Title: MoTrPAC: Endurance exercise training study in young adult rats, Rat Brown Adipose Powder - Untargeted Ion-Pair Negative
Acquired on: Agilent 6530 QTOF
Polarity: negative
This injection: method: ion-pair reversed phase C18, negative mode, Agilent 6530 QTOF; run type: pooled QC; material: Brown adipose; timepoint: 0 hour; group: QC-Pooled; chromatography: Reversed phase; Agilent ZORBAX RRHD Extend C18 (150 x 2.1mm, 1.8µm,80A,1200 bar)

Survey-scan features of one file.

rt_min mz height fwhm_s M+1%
0.27 310.204 1.3e4 6 22
0.72 980.017 4.5e5 4 23
0.72 982.991 1.1e5 4 17
0.72 1037.931 6.2e4 4 32
0.72 955.971 2.7e4 4 20
0.97 116.929 1.5e4 22 -
1.05 665.014 1.2e5 8 -
1.05 485.026 9.9e4 7 -
1.05 567.032 8.5e4 7 17
1.05 649.038 5.3e4 7 20
1.05 561.012 3.7e4 4 -
1.05 725.026 3.6e4 7 -
1.05 658.993 3.2e4 7 -
1.05 584.011 2.6e4 7 -
1.05 756.975 2.4e4 5 32
1.05 494.980 2.2e4 5 24
1.05 667.013 2.2e4 7 -
1.05 480.007 1.7e4 5 -
1.05 936.963 1.6e4 5 44
1.05 674.969 1.6e4 5 29
1.05 1018.970 1.5e4 5 43
1.05 405.019 1.5e4 8 -
1.05 840.981 1.5e4 8 -
1.05 846.006 1.5e4 5 -
1.07 854.956 1.5e4 5 32
1.10 762.996 1.2e5 5 -
1.10 156.998 6.4e4 7 6
1.10 503.000 2.9e4 7 13
1.10 1058.940 2.8e4 5 -
1.10 992.909 2.5e4 4 -
1.10 534.949 2.3e4 5 -
1.10 1090.889 1.4e4 5 -
1.10 1123.975 1.2e4 5 -
1.10 323.012 1.2e4 5 -
1.12 141.023 3.5e5 7 5
1.12 59.017 6.1e4 10 -
1.22 146.082 3.6e4 4 -
1.22 179.056 3.2e4 5 -
1.22 477.222 2.0e4 3 -
1.22 239.077 1.4e4 4 -
